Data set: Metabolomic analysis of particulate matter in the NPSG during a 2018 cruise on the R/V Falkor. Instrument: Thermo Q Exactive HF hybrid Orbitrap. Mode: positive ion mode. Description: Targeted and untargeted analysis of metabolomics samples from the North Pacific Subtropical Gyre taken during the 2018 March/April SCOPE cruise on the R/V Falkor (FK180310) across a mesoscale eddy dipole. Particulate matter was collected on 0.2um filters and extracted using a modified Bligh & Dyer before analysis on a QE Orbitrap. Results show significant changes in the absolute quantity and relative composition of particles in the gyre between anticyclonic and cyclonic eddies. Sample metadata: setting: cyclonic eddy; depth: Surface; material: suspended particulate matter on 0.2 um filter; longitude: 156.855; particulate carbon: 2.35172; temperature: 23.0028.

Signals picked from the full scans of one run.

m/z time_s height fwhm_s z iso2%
241.144 833 1.3e5 351 - -
245.138 833 6.1e4 182 - -
143.070 833 5.4e4 256 - -
175.112 833 4.3e4 82 - -
228.196 834 1.2e5 581 - -
213.112 834 1.1e5 433 - -
273.133 834 6.0e4 190 - -
585.876 834 4.9e4 14 - -
231.123 834 4.3e4 240 - -
285.133 834 3.8e4 29 - -
226.144 835 3.6e4 8 - -
123.965 836 3.6e4 9 - -
127.112 838 5.3e4 337 - -
149.133 838 4.6e4 217 - -
108.081 838 4.6e4 44 - -
168.044 838 3.9e4 23 - -
132.066 838 3.1e4 7 - -
494.869 839 4.1e4 12 - -
357.191 839 3.8e4 10 - -
237.112 839 3.4e4 16 - -
88.076 840 2.8e5 393 - -
125.060 840 1.9e5 584 - -
194.085 840 1.0e5 271 - -
473.958 840 6.8e4 45 - -
315.180 840 5.3e4 129 - -
220.118 840 4.9e4 122 - -
184.105 840 4.9e4 302 - -
105.954 840 3.8e4 8 - -
286.165 840 3.0e4 13 - -
235.132 841 3.4e4 9 - -
193.122 841 1.3e5 401 - -
167.143 841 4.5e4 227 - -
295.190 841 3.7e4 9 - -
376.197 841 3.7e4 21 - -
166.046 842 2.8e5 182 - -
169.050 842 1.1e5 295 - -
274.165 842 9.3e4 424 - -
131.070 842 7.7e4 219 - -
226.180 842 6.3e4 511 - -
113.096 842 5.6e4 444 - -
112.084 842 5.6e4 482 - -
206.102 842 4.3e4 22 - -
161.133 842 3.5e4 5 - -
317.159 842 3.2e4 10 - -
149.023 843 2.2e5 602 - -
147.077 843 3.9e4 20 - -
88.040 843 3.6e4 11 - -
705.825 843 3.0e4 9 - -
121.101 844 3.0e5 526 1 -
91.055 844 2.2e5 514 - -
239.139 844 2.0e5 472 - -
119.086 844 1.1e5 473 - -
285.030 844 6.9e4 41 - -
133.101 844 6.5e4 441 - -
408.223 844 5.8e4 133 - -
203.092 844 4.3e4 88 - -
390.212 844 3.9e4 70 - -
126.092 844 3.2e4 9 - -
140.079 844 3.2e4 6 - -
152.128 844 3.0e4 21 - -
99.045 845 2.7e5 527 - -
155.107 845 2.1e5 584 - -
107.086 845 1.4e5 520 - -
380.228 845 1.1e5 183 - -
239.128 845 1.1e5 443 - -
201.112 845 1.1e5 495 - -
246.170 845 1.0e5 262 - -
364.233 845 9.9e4 186 - -
297.050 845 9.3e4 179 - -
255.159 845 9.1e4 435 - -
301.165 845 8.2e4 342 - -
269.175 845 5.7e4 389 - -
199.133 845 5.6e4 389 - -
406.244 845 5.3e4 145 - -
209.154 845 5.2e4 144 - -
246.134 845 5.1e4 266 - -
239.164 845 4.9e4 386 - -
261.133 845 4.9e4 240 - -
374.217 845 4.7e4 129 - -
472.878 845 4.4e4 16 - -
277.199 845 4.4e4 175 - -
224.128 845 4.3e4 146 - -
304.212 845 4.3e4 226 - -
294.155 845 4.3e4 62 - -
332.170 845 4.2e4 55 - -
313.045 845 4.0e4 32 - -
336.326 845 3.9e4 12 - -
275.149 845 3.8e4 42 - -
236.149 845 3.5e4 27 - -
337.205 845 3.4e4 28 - -
167.107 846 1.6e5 527 - -
110.060 846 8.7e4 440 - -
81.070 846 8.3e4 586 - -
96.045 846 4.9e4 372 - -
159.117 846 3.8e4 20 - -
199.181 846 3.6e4 23 - -
214.144 846 3.6e4 16 - -
223.097 847 5.8e4 489 - -
192.102 847 3.6e4 10 - -
153.102 847 3.5e4 24 - -
